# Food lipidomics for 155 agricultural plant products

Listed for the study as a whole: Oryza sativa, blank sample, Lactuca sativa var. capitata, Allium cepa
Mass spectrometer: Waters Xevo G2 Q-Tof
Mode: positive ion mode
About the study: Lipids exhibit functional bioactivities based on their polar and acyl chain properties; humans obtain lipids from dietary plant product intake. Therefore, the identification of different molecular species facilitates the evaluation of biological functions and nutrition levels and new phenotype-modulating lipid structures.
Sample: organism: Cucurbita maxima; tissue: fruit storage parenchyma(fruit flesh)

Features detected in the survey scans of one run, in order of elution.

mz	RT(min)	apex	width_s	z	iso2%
857.627	5.31	5.9e2	4	-	-
619.541	5.31	5.2e2	3	-	-
816.642	5.31	3.0e2	8	-	-
780.534	5.33	8.7e2	6	-	-
664.598	5.33	4.6e2	5	-	-
568.424	5.33	3.8e2	8	-	-
854.649	5.33	3.5e2	7	-	-
809.596	5.34	6.0e2	5	-	-
857.595	5.34	3.3e2	5	-	-
795.616	5.34	3.0e2	6	-	-
695.460	5.34	2.8e2	7	-	-
688.483	5.35	1.0e3	6	-	-
591.497	5.35	3.2e2	6	-	-
597.494	5.35	2.4e2	7	-	-
556.464	5.37	5.9e2	5	-	-
654.605	5.37	4.7e2	7	-	-
626.589	5.37	4.6e2	4	-	-
685.201	5.37	2.8e2	6	-	-
655.583	5.38	6.0e2	8	-	-
147.932	5.38	5.6e2	7	-	-
712.474	5.38	4.9e2	7	-	-
569.427	5.38	4.7e2	6	-	-
668.575	5.40	5.9e2	6	-	-
713.519	5.40	3.3e2	9	-	-
626.551	5.40	2.7e2	7	-	-
848.656	5.41	9.6e2	5	1	-
793.613	5.41	8.2e2	5	-	-
711.535	5.41	7.2e2	6	-	-
781.545	5.41	3.7e2	5	-	-
896.542	5.41	3.4e2	4	-	-
596.485	5.41	2.6e2	9	-	-
844.620	5.43	5.7e2	3	-	-
816.633	5.43	4.5e2	5	-	-
693.461	5.43	4.0e2	7	-	-
976.737	5.43	3.8e2	6	-	-
694.442	5.43	3.5e2	4	-	-
671.460	5.43	3.3e2	9	-	-
840.631	5.43	2.6e2	7	-	-
810.644	5.43	6.0e2	5	-	-
279.162	5.43	5.4e2	2	-	-
778.553	5.43	5.1e2	7	-	-
714.506	5.43	4.5e2	8	-	-
842.657	5.43	2.5e2	8	-	-
809.606	5.44	5.9e2	3	-	-
555.445	5.44	3.9e2	7	-	-
603.500	5.44	3.6e2	2	-	-
844.583	5.45	8.9e2	6	-	-
578.531	5.45	7.0e2	3	-	-
573.491	5.45	6.8e2	3	-	-
711.504	5.45	6.5e2	9	-	-
843.613	5.45	4.0e2	8	-	-
816.653	5.46	4.6e2	3	1	-
846.615	5.46	3.1e2	3	-	-
805.664	5.46	2.9e2	5	-	-
781.570	5.47	7.2e2	6	-	-
767.586	5.47	6.9e2	7	-	-
716.518	5.47	3.0e2	4	-	-
679.599	5.47	2.5e2	5	-	-
870.634	5.48	5.4e2	6	-	-
842.628	5.48	4.6e2	9	-	-
652.553	5.48	3.0e2	3	-	-
815.635	5.49	6.5e2	3	-	-
842.586	5.49	6.0e2	6	-	-
841.696	5.49	4.3e2	3	-	-
846.633	5.49	3.9e2	5	-	-
828.653	5.49	3.7e2	4	-	-
650.567	5.49	3.0e2	5	-	-
693.443	5.50	3.2e2	7	-	-
882.695	5.50	3.0e2	2	-	-
842.677	5.50	2.8e2	4	-	-
170.127	5.51	1.0e3	7	-	-
859.628	5.51	7.2e2	4	1	-
1044.756	5.51	6.3e2	3	1	-
893.567	5.51	5.9e2	4	-	-
167.032	5.51	5.8e2	3	-	-
392.289	5.51	5.5e2	5	-	-
697.660	5.51	5.4e2	5	-	-
829.658	5.51	3.3e2	4	-	-
894.541	5.52	7.1e2	7	-	-
643.513	5.52	4.6e2	3	-	-
908.498	5.52	4.1e2	2	-	-
207.163	5.52	3.6e2	3	-	-
834.587	5.52	3.1e2	4	-	-
1049.692	5.52	2.6e2	4	-	-
839.646	5.53	6.5e2	9	-	-
711.467	5.53	5.5e2	7	-	-
951.573	5.53	3.6e2	2	-	-
644.528	5.53	3.3e2	5	-	-
941.525	5.53	3.2e2	3	-	-
873.596	5.53	5.1e2	2	-	-
337.277	5.53	5.0e2	2	-	-
872.571	5.53	4.8e2	4	-	-
680.577	5.53	4.1e2	2	-	-
1049.717	5.53	3.6e2	6	-	-
944.547	5.53	3.3e2	4	-	-
118.084	5.53	2.6e2	5	-	-
691.492	5.54	5.1e2	2	-	-
787.610	5.54	4.2e2	1	-	-
761.597	5.54	6.6e2	2	-	-
870.611	5.54	5.9e2	3	-	-
659.508	5.54	5.9e2	2	-	-
680.620	5.54	5.3e2	3	-	-
817.637	5.54	3.0e2	1	-	-
834.604	5.54	3.0e2	3	-	-
874.625	5.54	2.5e2	2	-	-
844.604	5.55	6.9e2	8	-	-
341.304	5.55	6.0e2	3	-	-
1037.710	5.55	5.8e2	4	-	-
652.592	5.55	4.5e2	3	-	-
893.551	5.55	8.9e2	3	-	-
689.502	5.55	6.6e2	2	-	-
603.540	5.55	6.4e2	5	-	-
711.445	5.55	5.6e2	1	-	-
922.727	5.55	5.3e2	1	-	-
1038.700	5.55	5.0e2	2	-	-
866.687	5.55	3.6e2	5	-	-
786.610	5.55	1.0e3	2	-	-
894.553	5.55	8.3e2	3	-	-
822.594	5.55	6.1e2	2	-	-
671.459	5.55	6.0e2	2	-	-
279.158	5.55	3.3e2	3	-	-
171.152	5.55	2.9e2	2	-	-
840.636	5.55	2.8e2	2	-	-
554.430	5.56	6.3e2	2	-	-
712.502	5.56	4.9e2	2	-	-
817.649	5.56	2.4e2	2	-	-
759.577	5.56	1.1e3	2	-	-
892.534	5.56	7.1e2	6	-	-
695.462	5.56	6.5e2	1	-	-
778.522	5.56	3.6e2	4	-	-
575.503	5.56	2.7e2	3	-	-
149.024	5.57	8.1e2	5	-	-
823.603	5.57	6.1e2	2	-	-
845.593	5.57	3.2e2	2	-	-
209.080	5.57	2.6e2	4	-	-
190.959	5.57	8.1e2	5	-	-
870.627	5.57	7.6e2	7	-	-
536.424	5.57	5.0e2	3	-	-
841.661	5.57	3.7e2	4	-	-
604.540	5.57	3.6e2	4	-	-
922.701	5.58	3.9e2	3	-	-
762.584	5.58	3.0e2	2	-	-
765.577	5.58	1.0e3	1	-	-
811.608	5.58	9.0e2	3	-	-
710.475	5.58	8.3e2	19	-	-
711.487	5.58	6.2e2	2	-	-
147.935	5.58	5.4e2	2	-	-
550.414	5.59	7.8e2	3	-	-
894.527	5.59	4.4e2	2	-	-
822.611	5.59	9.4e2	4	-	-
640.623	5.59	9.3e2	4	1	-
766.586	5.59	8.8e2	4	1	-
603.532	5.59	5.1e2	3	-	-
809.623	5.59	3.8e2	2	-	-
867.686	5.59	3.6e2	4	-	-
839.661	5.59	2.8e2	3	-	-
670.635	5.60	5.0e2	3	-	-
766.571	5.60	4.8e2	6	-	-
713.489	5.60	3.7e2	4	-	-
626.576	5.60	3.0e2	5	-	-
199.172	5.60	2.5e2	3	-	-
802.633	5.61	6.8e2	4	-	-
943.554	5.61	6.3e2	5	1	90
842.542	5.61	5.8e2	3	-	-
648.622	5.61	3.6e2	3	-	-
595.466	5.61	3.3e2	5	-	-
882.716	5.61	2.6e2	4	-	-
130.051	5.61	2.4e2	4	-	-
875.618	5.62	1.0e3	7	-	-
838.650	5.62	7.5e2	4	-	-
1072.757	5.62	4.4e2	7	-	-
815.614	5.62	3.1e2	3	-	-
906.714	5.63	6.8e2	4	1	-
894.540	5.63	5.0e2	3	-	-
761.569	5.63	4.9e2	3	-	-
405.263	5.63	4.8e2	4	-	-
207.157	5.63	3.0e2	6	-	-
757.561	5.64	1.1e3	16	-	-
945.571	5.64	7.1e2	5	-	-
423.275	5.64	7.0e2	4	-	-
171.139	5.64	2.9e2	5	-	-
423.268	5.65	5.1e2	4	-	-
809.595	5.65	3.9e2	8	-	-
915.559	5.65	3.5e2	3	-	-
842.608	5.65	2.9e2	6	-	-
944.546	5.65	2.8e2	6	-	-
575.500	5.65	2.4e2	4	-	-
785.587	5.66	7.6e2	6	-	-
872.626	5.66	6.6e2	4	-	-
778.525	5.66	5.0e2	5	-	-
869.702	5.66	4.8e2	5	-	-
207.165	5.66	4.8e2	3	-	-
868.695	5.66	3.8e2	5	-	-
198.160	5.66	3.4e2	7	-	-
1049.735	5.66	3.2e2	4	1	-
1045.751	5.67	8.8e2	5	-	-
392.294	5.67	3.6e2	3	-	-
279.158	5.67	3.3e2	5	-	-
691.507	5.67	2.9e2	8	-	-
1045.797	5.68	8.1e2	5	1	-
711.489	5.68	4.3e2	3	-	-
715.507	5.68	3.6e2	5	-	-
978.737	5.68	2.5e2	5	-	-
841.677	5.69	7.4e2	4	-	-
816.619	5.69	4.8e2	4	-	-
693.458	5.69	3.8e2	4	-	-
554.453	5.70	7.8e2	6	-	-
149.026	5.70	6.2e2	3	-	-
713.484	5.70	5.7e2	4	-	-
338.345	5.70	3.9e2	8	-	-
885.646	5.70	3.4e2	4	-	-
712.490	5.70	8.4e2	9	-	-
761.587	5.70	7.6e2	5	-	-
787.601	5.70	4.7e2	2	-	-
672.470	5.70	2.8e2	6	-	-
551.424	5.71	7.1e2	2	-	-
895.704	5.71	5.6e2	1	-	-
167.036	5.71	4.3e2	6	-	-
915.546	5.71	4.1e2	4	-	-
536.435	5.71	3.7e2	2	-	-
786.584	5.71	6.1e2	5	-	-
822.669	5.71	5.1e2	4	-	-
870.680	5.71	4.6e2	1	-	-
978.752	5.71	3.9e2	2	-	-
869.688	5.71	3.8e2	2	-	-
691.522	5.71	3.0e2	2	-	-
596.444	5.71	2.8e2	3	-	-
783.584	5.72	9.1e2	4	-	-
848.620	5.72	8.2e2	3	-	-
710.677	5.72	6.5e2	2	-	-
778.536	5.72	4.0e2	11	-	-
818.660	5.72	3.9e2	2	-	-
695.464	5.72	3.8e2	3	-	-
860.661	5.72	3.4e2	3	-	-
875.610	5.72	2.6e2	3	-	-
874.715	5.72	9.8e2	3	-	-
859.622	5.72	8.9e2	3	-	-
711.664	5.72	5.3e2	3	-	-
841.663	5.72	4.5e2	4	-	-
926.753	5.72	2.9e2	2	-	-
910.670	5.72	2.8e2	2	-	-
1071.771	5.72	2.7e2	1	-	-
171.150	5.73	6.0e2	3	-	-
803.634	5.73	4.0e2	3	-	-
1070.783	5.73	3.3e2	2	-	-
147.932	5.73	1.1e3	5	-	-
884.659	5.73	4.1e2	3	-	-
830.666	5.73	3.3e2	2	-	-
844.683	5.73	3.2e2	2	-	-
129.106	5.73	2.9e2	5	-	-
892.529	5.73	2.6e2	6	-	-
710.471	5.73	9.6e2	8	-	-
188.958	5.73	9.4e2	4	-	-
895.720	5.73	6.7e2	1	-	-
870.617	5.73	5.6e2	5	1	-
861.648	5.73	4.8e2	3	-	-
712.503	5.74	4.7e2	2	-	-
849.626	5.74	4.6e2	2	-	-
804.652	5.74	4.2e2	2	-	-
573.486	5.74	4.1e2	5	-	-
671.477	5.74	3.6e2	2	-	-
781.555	5.74	3.6e2	10	-	-
190.958	5.74	1.1e3	4	-	-
690.503	5.74	8.1e2	11	-	-
149.024	5.74	6.8e2	4	-	-
671.459	5.74	5.2e2	1	-	-
884.607	5.74	5.1e2	1	-	-
893.547	5.74	4.9e2	2	-	-
1001.752	5.74	3.6e2	2	-	-
1059.777	5.74	3.4e2	4	-	-
1064.726	5.74	3.1e2	1	-	-
1063.714	5.74	2.8e2	3	-	-
683.583	5.74	2.7e2	5	-	-
170.132	5.75	6.4e2	3	-	-
904.678	5.75	3.3e2	2	-	-
894.529	5.75	3.0e2	5	-	-
857.683	5.75	5.3e2	3	-	-
713.502	5.75	4.7e2	10	-	-
392.277	5.75	4.3e2	1	-	-
691.516	5.75	3.7e2	5	-	-
687.627	5.75	3.6e2	2	-	-
847.637	5.75	3.5e2	6	-	-
710.660	5.76	7.7e2	2	-	-
821.602	5.76	4.5e2	4	-	-
784.599	5.76	6.2e2	3	-	-
614.574	5.76	5.1e2	6	-	-
863.661	5.76	3.2e2	2	1	-
1058.790	5.76	3.0e2	1	-	-
689.483	5.77	7.5e2	3	-	-
714.497	5.77	7.1e2	2	1	-
887.583	5.77	5.0e2	2	-	-
809.604	5.77	4.9e2	4	-	-
1002.759	5.77	3.6e2	3	-	-
830.692	5.77	3.4e2	1	-	-
945.575	5.77	2.9e2	8	-	-
427.368	5.77	2.6e2	2	-	-
825.626	5.77	4.2e2	5	-	-
716.517	5.77	3.3e2	8	-	-
817.648	5.77	6.4e2	6	-	-
875.613	5.77	3.1e2	2	-	-
875.720	5.77	2.6e2	3	-	-
782.574	5.78	9.3e2	9	-	-
761.600	5.78	6.3e2	5	-	-
844.594	5.78	5.6e2	4	-	-
882.676	5.78	5.3e2	2	-	-
338.342	5.78	4.3e2	4	-	-
693.437	5.78	3.8e2	3	-	-
786.594	5.79	6.2e2	7	-	-
614.562	5.79	5.7e2	4	-	-
1052.774	5.79	5.5e2	8	-	-
807.626	5.79	4.6e2	11	1	-
943.556	5.79	3.9e2	6	-	-
279.160	5.79	3.3e2	11	-	-
167.034	5.80	4.9e2	7	-	-
804.644	5.80	3.1e2	6	-	-
822.601	5.84	9.4e2	4	-	-
836.647	5.84	4.6e2	6	-	-
788.619	5.84	3.8e2	6	-	-
882.706	5.84	2.4e2	8	-	-
149.025	5.85	9.0e2	20	-	-
836.636	5.85	7.0e2	9	-	-
579.531	5.85	6.1e2	5	-	-
858.625	5.85	4.8e2	16	-	-
758.222	5.86	9.0e2	5	-	-
338.337	5.86	5.8e2	9	-	-
690.485	5.86	2.9e2	6	-	-
711.477	5.88	3.6e2	20	-	-
884.617	5.88	3.0e2	19	-	-
566.408	5.89	7.1e2	8	-	-
341.302	5.89	3.4e2	5	-	-
1074.773	5.89	2.7e2	8	-	-
908.740	5.92	7.5e2	6	-	-
425.286	5.94	9.5e2	4	-	-
871.689	5.94	8.0e2	15	-	-
881.680	5.94	7.7e2	9	-	-
188.958	5.94	7.3e2	15	-	-
739.573	5.94	5.4e2	8	-	-
887.651	5.94	2.6e2	11	-	-
690.509	5.96	7.8e2	16	-	-
674.600	5.96	4.2e2	9	-	-
877.623	5.96	3.3e2	7	-	-
566.398	5.98	8.3e2	10	-	-
693.461	5.98	4.6e2	6	-	-
671.449	5.98	4.2e2	5	-	-
958.757	5.98	3.9e2	7	-	-
794.514	5.98	3.7e2	11	-	-
784.602	5.98	2.8e2	8	-	-
695.476	5.98	2.4e2	15	-	-
657.589	6.00	8.2e2	7	-	-
391.291	6.00	8.1e2	8	-	-
844.625	6.00	4.6e2	7	-	-
820.687	6.00	4.1e2	9	-	-
811.513	6.02	4.0e2	12	-	-
147.932	6.03	7.9e2	14	-	-
757.556	6.03	6.8e2	24	-	-
611.462	6.03	2.4e2	10	-	-
797.656	6.03	2.4e2	11	-	-
836.651	6.05	6.0e2	7	-	-
851.599	6.05	4.5e2	6	-	-
782.550	6.05	4.2e2	5	-	-
402.301	6.05	3.6e2	8	-	-
711.459	6.05	2.8e2	9	-	-
279.157	6.07	6.0e2	7	-	-
819.624	6.07	3.0e2	12	-	-
844.690	6.09	8.4e2	7	-	-
1054.792	6.09	7.5e2	5	1	-
838.662	6.09	5.7e2	6	-	-
900.721	6.09	3.6e2	7	-	-
689.489	6.09	8.6e2	23	-	-
838.619	6.09	7.4e2	1	-	-
698.665	6.10	6.4e2	7	-	-
1030.801	6.10	4.8e2	3	-	-
711.493	6.10	4.4e2	6	-	-
726.696	6.10	4.3e2	4	-	-
575.506	6.10	3.4e2	9	-	-
693.441	6.11	5.0e2	10	-	-
209.076	6.11	4.8e2	4	-	-
392.285	6.11	4.8e2	31	-	-
906.705	6.11	3.3e2	5	-	-
338.342	6.11	3.0e2	12	-	-
1458.963	6.11	2.7e2	6	-	-
781.569	6.11	2.6e2	3	-	-
826.642	6.11	3.9e2	10	-	-
573.481	6.11	3.1e2	10	-	-
861.619	6.11	2.7e2	6	-	-
676.655	6.11	2.6e2	4	-	-
690.515	6.13	9.9e2	7	-	-
712.495	6.13	8.2e2	10	-	-
884.667	6.13	6.2e2	6	-	-
780.533	6.13	5.0e2	6	-	-
926.742	6.13	4.1e2	6	-	-
1043.699	6.13	3.9e2	6	-	-
886.658	6.13	3.7e2	13	-	-
569.430	6.13	3.4e2	7	-	-
815.690	6.16	8.6e2	8	-	-
846.702	6.16	6.0e2	9	-	-
870.622	6.16	4.6e2	8	-	-
714.526	6.16	3.9e2	11	-	-
672.461	6.16	3.5e2	6	-	-
883.685	6.16	3.2e2	6	-	-
